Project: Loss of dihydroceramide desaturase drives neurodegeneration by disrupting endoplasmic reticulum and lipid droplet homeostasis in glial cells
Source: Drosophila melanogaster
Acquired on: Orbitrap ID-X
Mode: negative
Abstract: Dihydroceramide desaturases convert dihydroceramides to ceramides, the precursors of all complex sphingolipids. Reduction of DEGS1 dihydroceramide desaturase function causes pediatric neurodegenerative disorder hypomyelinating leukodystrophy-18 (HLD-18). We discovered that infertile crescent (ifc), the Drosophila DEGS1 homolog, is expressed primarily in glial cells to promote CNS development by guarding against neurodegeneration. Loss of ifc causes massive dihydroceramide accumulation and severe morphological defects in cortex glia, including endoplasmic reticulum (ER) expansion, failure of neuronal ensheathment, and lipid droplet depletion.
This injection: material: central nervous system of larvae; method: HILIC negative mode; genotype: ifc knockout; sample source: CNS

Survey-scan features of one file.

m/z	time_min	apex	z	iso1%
215.165	0.89	1.4e4	-	-
111.020	0.89	1.2e4	-	-
88.004	0.89	1.2e4	-	-
155.071	0.89	1.2e4	-	-
114.056	0.89	1.0e4	-	-
69.009	0.89	8.9e3	-	-
137.035	0.89	8.6e3	-	-
96.009	0.89	7.7e3	-	-
96.976	0.89	7.1e3	-	-
175.097	0.92	1.5e4	-	-
217.108	0.92	9.7e3	-	-
96.977	1.01	2.2e4	-	-
138.031	1.01	2.1e4	-	-
89.024	1.01	2.1e4	-	-
90.010	1.01	2.0e4	-	-
109.942	1.06	2.1e4	-	-
211.134	1.06	2.0e4	-	-
134.047	1.06	1.8e4	-	-
148.040	1.06	1.7e4	-	-
95.025	1.06	1.7e4	-	-
101.024	1.06	1.5e4	-	-
92.034	1.06	1.5e4	-	-
127.040	1.06	1.5e4	-	-
150.009	1.06	1.5e4	-	-
155.046	1.06	1.5e4	-	-
75.009	1.06	1.4e4	-	-
115.040	1.06	1.3e4	-	-
143.035	1.09	2.4e4	-	-
80.965	1.12	1.3e4	-	-
130.931	1.15	1.7e4	-	-
129.019	1.15	1.1e4	-	-
111.020	1.15	1.0e4	-	-
110.025	1.15	9.0e3	-	-
130.087	1.17	2.2e4	-	-
96.977	1.17	1.3e4	-	-
88.004	1.17	1.3e4	-	-
106.041	1.17	1.1e4	-	-
163.029	1.17	1.1e4	-	-
96.970	1.17	1.0e4	-	-
118.051	1.17	9.8e3	-	-
151.040	1.17	9.5e3	-	-
96.009	1.17	9.4e3	-	-
114.019	1.17	8.6e3	-	-
186.111	1.17	7.9e3	-	-
130.041	1.17	7.4e3	-	-
135.045	1.17	7.2e3	-	-
120.057	1.17	6.7e3	-	-
159.031	1.17	6.0e3	-	-
136.943	1.17	5.5e3	-	-
158.082	1.17	5.3e3	-	-
112.004	1.17	5.3e3	-	-
199.134	1.17	4.8e3	-	-
127.075	1.17	4.6e3	-	-
295.807	1.17	4.0e3	-	-
122.036	1.17	3.8e3	-	-
213.113	1.17	3.3e3	-	-
164.046	1.17	2.9e3	-	-
137.035	1.20	2.3e4	-	-
169.098	1.20	2.0e4	-	-
73.029	1.20	1.5e4	-	-
134.047	1.20	1.3e4	-	-
125.035	1.20	9.8e3	-	-
112.051	1.20	9.3e3	-	-
114.056	1.20	9.0e3	-	-
162.023	1.20	9.0e3	-	-
101.024	1.20	7.1e3	-	-
117.019	1.20	6.7e3	-	-
133.041	1.20	6.3e3	-	-
248.080	1.20	6.2e3	-	-
142.041	1.20	5.6e3	-	-
81.046	1.20	4.7e3	-	-
86.024	1.20	2.6e3	-	-
134.894	1.20	2.4e3	-	-
113.036	1.23	2.2e4	-	-
215.056	1.23	1.9e4	-	-
173.046	1.23	1.6e4	-	-
130.051	1.23	1.4e4	-	-
141.030	1.23	1.4e4	-	-
189.077	1.23	1.2e4	-	-
161.045	1.23	1.1e4	-	-
229.072	1.23	1.1e4	-	-
119.035	1.23	1.0e4	-	-
231.087	1.23	1.0e4	-	-
154.026	1.23	8.7e3	-	-
146.046	1.23	8.3e3	-	-
168.050	1.23	8.0e3	-	-
339.200	1.23	7.9e3	-	-
100.985	1.23	7.8e3	-	-
153.030	1.23	6.4e3	-	-
71.014	1.23	6.2e3	-	-
102.020	1.23	5.9e3	-	-
217.072	1.23	5.7e3	-	-
172.957	1.23	4.9e3	-	-
165.030	1.23	4.5e3	-	-
123.056	1.23	4.3e3	-	-
125.899	1.23	4.0e3	-	-
164.002	1.23	3.9e3	-	-
117.030	1.23	3.5e3	-	-
245.066	1.23	3.5e3	-	-
326.187	1.23	3.4e3	-	-
203.056	1.23	3.3e3	-	-
175.061	1.23	3.3e3	-	-
125.900	1.23	3.0e3	-	-
248.973	1.23	2.2e3	-	-
147.030	1.26	2.0e4	-	-
205.072	1.26	1.0e4	-	-
76.011	1.29	6.4e3	-	-
102.056	1.32	5.3e3	-	-
306.077	1.32	4.4e3	-	-
272.884	1.32	3.3e3	-	-
171.102	1.32	3.2e3	-	-
130.051	1.32	3.2e3	-	-
71.014	1.32	2.7e3	-	-
232.925	1.32	2.5e3	-	-
195.905	1.32	2.1e3	-	-
113.024	1.32	1.8e3	-	-
194.906	1.35	1.8e4	-	-
154.947	1.35	1.8e4	-	-
172.958	1.35	1.7e4	-	-
253.087	1.35	3.8e3	-	-
115.051	1.35	3.0e3	-	-
208.935	1.35	2.1e3	-	-
173.957	1.35	1.8e3	-	-
131.061	1.38	1.4e4	1	7
81.046	1.38	2.8e3	-	-
110.976	1.38	2.5e3	-	-
742.532	1.38	2.2e3	-	-
82.954	1.38	2.1e3	-	-
245.093	1.38	1.9e3	-	-
716.527	1.41	7.2e3	-	-
235.954	1.41	6.1e3	-	-
114.056	1.41	5.8e3	-	-
108.995	1.41	5.8e3	-	-
118.041	1.41	4.5e3	-	-
142.051	1.41	3.8e3	-	-
186.973	1.41	2.1e3	-	-
122.024	1.41	1.9e3	-	-
298.914	1.41	1.9e3	-	-
148.040	1.44	7.1e3	-	-
99.926	1.44	5.1e3	-	-
135.045	1.44	4.8e3	-	-
111.020	1.44	4.2e3	-	-
336.899	1.44	4.0e3	-	-
162.982	1.44	3.1e3	-	-
111.056	1.44	2.9e3	-	-
123.012	1.44	2.1e3	-	-
215.047	1.44	1.7e3	-	-
281.243	1.44	1.7e3	-	-
283.259	1.47	2.1e4	-	-
104.024	1.47	9.7e3	-	-
132.929	1.47	7.2e3	-	-
109.039	1.47	6.0e3	-	-
85.004	1.47	3.9e3	-	-
83.024	1.50	2.0e4	1	12
91.029	1.50	1.6e4	-	-
159.031	1.50	7.2e3	-	-
143.108	1.50	5.0e3	-	-
101.024	1.50	4.9e3	-	-
102.020	1.50	4.1e3	-	-
171.103	1.50	4.0e3	-	-
101.061	1.50	3.9e3	-	-
93.035	1.50	3.5e3	-	-
123.056	1.50	2.8e3	-	-
94.030	1.50	2.7e3	-	-
115.051	1.50	2.2e3	-	-
107.025	1.53	1.6e4	-	-
82.030	1.53	1.1e4	-	-
68.013	1.53	8.2e3	-	-
118.041	1.53	7.7e3	-	-
120.056	1.53	6.9e3	-	-
105.046	1.53	6.7e3	-	-
108.020	1.53	6.6e3	-	-
110.025	1.53	6.0e3	-	-
144.056	1.53	4.9e3	-	-
129.055	1.53	4.7e3	-	-
132.057	1.53	3.8e3	-	-
124.040	1.53	3.8e3	-	-
117.046	1.53	3.6e3	-	-
99.045	1.53	3.0e3	-	-
170.036	1.53	2.8e3	-	-
86.025	1.53	2.4e3	-	-
142.087	1.53	2.1e3	-	-
97.066	1.53	1.8e3	-	-
135.943	1.56	1.5e4	1	16
141.020	1.56	1.5e4	-	-
109.942	1.56	9.4e3	-	-
80.965	1.56	8.1e3	-	-
132.020	1.56	6.4e3	-	-
100.986	1.56	6.3e3	-	-
162.031	1.56	4.1e3	-	-
162.982	1.56	4.0e3	-	-
144.020	1.56	3.8e3	-	-
717.595	1.56	3.2e3	-	-
76.619	1.56	3.1e3	-	-
688.495	1.56	3.0e3	-	-
138.987	1.56	2.9e3	-	-
110.939	1.56	2.5e3	-	-
207.042	1.56	1.9e3	-	-
275.935	1.56	1.9e3	-	-
325.185	1.59	1.8e4	1	14
114.935	1.59	1.4e4	-	-
159.031	1.59	1.1e4	-	-
716.519	1.59	8.3e3	1	37
112.004	1.59	6.9e3	-	-
121.028	1.59	6.6e3	-	-
339.200	1.59	6.6e3	1	19
73.504	1.59	6.1e3	-	-
73.503	1.59	4.6e3	-	-
122.036	1.59	4.5e3	-	-
145.050	1.59	4.4e3	-	-
114.934	1.59	4.4e3	-	-
238.109	1.59	4.4e3	-	-
162.067	1.59	3.8e3	-	-
158.036	1.59	3.7e3	-	-
98.967	1.59	3.5e3	-	-
339.927	1.59	3.5e3	-	-
105.936	1.59	3.4e3	-	-
259.119	1.59	3.2e3	-	-
72.993	1.59	3.1e3	-	-
167.036	1.59	2.9e3	-	-
241.996	1.59	2.9e3	-	-
160.015	1.59	2.8e3	-	-
73.616	1.59	2.3e3	-	-
68.996	1.59	2.0e3	-	-
148.061	1.59	2.0e3	-	-
73.615	1.59	1.8e3	-	-
661.501	1.62	3.8e3	-	-
139.938	1.62	3.8e3	-	-
118.004	1.62	1.9e3	-	-
273.077	1.65	1.4e4	-	-
103.004	1.65	5.8e3	-	-
118.927	1.65	3.3e3	-	-
127.075	1.68	1.2e4	-	-
148.051	1.68	7.4e3	-	-
690.557	1.68	6.9e3	-	-
120.020	1.68	3.9e3	-	-
94.005	1.68	3.5e3	-	-
176.046	1.68	3.0e3	-	-
150.030	1.68	1.8e3	-	-
273.135	1.68	1.7e3	-	-
87.008	1.71	1.0e4	-	-
288.779	1.71	8.6e3	-	-
133.041	1.71	8.6e3	-	-
148.040	1.71	6.8e3	-	-
129.055	1.71	5.1e3	-	-
132.056	1.71	4.8e3	-	-
108.020	1.71	4.8e3	-	-
87.045	1.71	4.3e3	-	-
144.020	1.71	4.1e3	-	-
150.056	1.71	3.7e3	-	-
87.003	1.71	3.1e3	-	-
125.900	1.71	3.0e3	-	-
173.047	1.71	2.5e3	-	-
174.067	1.71	2.5e3	-	-
134.072	1.71	2.4e3	-	-
245.103	1.71	2.3e3	-	-
160.051	1.71	2.2e3	-	-
133.991	1.71	1.9e3	-	-
145.052	1.71	1.8e3	-	-
156.996	1.71	1.8e3	-	-
112.984	1.74	2.4e4	-	-
143.035	1.74	2.2e4	-	-
135.943	1.74	2.2e4	1	13
107.025	1.74	2.1e4	-	-
99.926	1.74	2.1e4	-	-
106.041	1.74	2.0e4	-	-
126.903	1.74	1.5e4	-	-
237.125	1.74	1.5e4	1	11
109.942	1.74	1.4e4	-	-
117.929	1.74	1.4e4	-	-
311.169	1.74	1.4e4	1	22
96.970	1.74	1.3e4	-	-
130.041	1.74	1.2e4	-	-
120.057	1.74	1.2e4	-	-
85.004	1.74	1.1e4	-	-
137.035	1.74	9.3e3	-	-
103.004	1.74	9.1e3	-	-
96.009	1.74	9.1e3	-	-
110.025	1.74	8.8e3	-	-
297.153	1.74	7.9e3	1	19
168.050	1.74	7.9e3	-	-
132.020	1.74	7.7e3	-	-
109.041	1.74	7.6e3	-	-
112.004	1.74	7.6e3	-	-
181.052	1.74	7.0e3	-	-
162.031	1.74	6.6e3	-	-
82.030	1.74	6.3e3	-	-
90.009	1.74	6.0e3	-	-
143.036	1.74	5.8e3	-	-
84.009	1.74	5.8e3	-	-
116.933	1.74	5.7e3	-	-
142.041	1.74	5.5e3	-	-
139.938	1.74	5.5e3	-	-
145.051	1.74	5.5e3	-	-
98.967	1.74	5.4e3	-	-
139.051	1.74	5.3e3	-	-
135.020	1.74	5.0e3	-	-
170.997	1.74	4.9e3	-	-
248.080	1.74	4.9e3	-	-
119.024	1.74	4.7e3	-	-
111.937	1.74	4.7e3	-	-
110.940	1.74	4.4e3	-	-
158.036	1.74	4.3e3	-	-
100.986	1.74	4.2e3	-	-
107.024	1.74	3.8e3	-	-
151.051	1.74	3.7e3	-	-
72.993	1.74	3.7e3	-	-
156.066	1.74	3.5e3	-	-
116.024	1.74	3.5e3	-	-
156.057	1.74	3.5e3	-	-
265.148	1.74	3.4e3	-	-
239.140	1.74	3.4e3	-	-
84.028	1.74	3.3e3	-	-
231.088	1.74	3.3e3	-	-
277.129	1.74	3.3e3	-	-
131.035	1.74	3.2e3	-	-
199.061	1.74	3.1e3	-	-
131.036	1.74	3.1e3	-	-
146.036	1.74	3.0e3	-	-
68.996	1.74	3.0e3	-	-
290.776	1.74	3.0e3	-	-
145.040	1.74	3.0e3	-	-
227.093	1.74	2.7e3	-	-
164.035	1.74	2.6e3	-	-
128.010	1.74	2.6e3	-	-
217.108	1.74	2.4e3	-	-
161.047	1.74	2.3e3	-	-
185.046	1.74	2.2e3	-	-
187.061	1.74	2.1e3	-	-
161.035	1.74	2.1e3	-	-
182.036	1.74	2.0e3	-	-
155.035	1.74	1.9e3	-	-
196.063	1.74	1.7e3	-	-
68.013	1.77	1.4e4	-	-
237.062	1.77	1.2e4	-	-
115.040	1.77	9.4e3	-	-
129.019	1.77	6.7e3	-	-
118.041	1.77	6.5e3	-	-
144.057	1.77	6.2e3	-	-
162.067	1.77	4.4e3	-	-
82.041	1.77	4.3e3	-	-
215.093	1.77	3.9e3	-	-
135.056	1.77	3.8e3	-	-
125.035	1.77	3.5e3	-	-
102.019	1.77	3.3e3	-	-
190.073	1.77	3.2e3	-	-
241.072	1.77	3.2e3	-	-
153.067	1.77	3.1e3	-	-
147.056	1.77	2.9e3	-	-
138.019	1.77	2.9e3	-	-
183.067	1.77	2.8e3	-	-
149.035	1.77	2.7e3	-	-
113.061	1.77	2.3e3	-	-
168.020	1.77	2.1e3	-	-
145.014	1.77	2.1e3	-	-
307.167	1.77	2.0e3	-	-
113.024	1.77	2.0e3	-	-
141.937	1.77	2.0e3	-	-
239.059	1.77	1.9e3	-	-
69.009	1.77	1.9e3	-	-
126.019	1.77	1.9e3	-	-
271.119	1.77	1.8e3	-	-
95.025	1.80	1.9e4	-	-
173.495	1.80	1.9e4	-	-
91.028	1.80	1.7e4	-	-
172.063	1.80	1.7e4	-	-
103.039	1.80	1.3e4	-	-
153.030	1.80	1.2e4	-	-
119.034	1.80	1.1e4	-	-
73.029	1.80	1.0e4	-	-
96.960	1.80	9.4e3	-	-
144.045	1.80	8.8e3	-	-
117.018	1.80	7.4e3	-	-
101.024	1.80	7.3e3	-	-
173.045	1.80	7.2e3	-	-
138.029	1.80	6.8e3	-	-
111.009	1.80	6.5e3	-	-
147.066	1.80	5.9e3	-	-
143.071	1.80	5.6e3	-	-
144.030	1.80	5.6e3	-	-
94.030	1.80	5.3e3	-	-
123.056	1.80	4.5e3	-	-
123.020	1.80	4.3e3	-	-
149.046	1.80	4.1e3	-	-
133.050	1.80	3.9e3	-	-
134.036	1.80	3.9e3	-	-
110.036	1.80	3.8e3	-	-
164.046	1.80	3.7e3	-	-
99.045	1.80	3.4e3	-	-
203.057	1.80	3.4e3	-	-
90.026	1.80	3.0e3	-	-
150.067	1.80	3.0e3	-	-
176.071	1.80	2.7e3	-	-
178.062	1.80	2.6e3	-	-
74.990	1.80	2.5e3	-	-
187.061	1.80	2.5e3	-	-
136.015	1.80	2.3e3	-	-
154.051	1.80	2.3e3	-	-
160.040	1.80	2.3e3	-	-
257.103	1.80	2.2e3	-	-
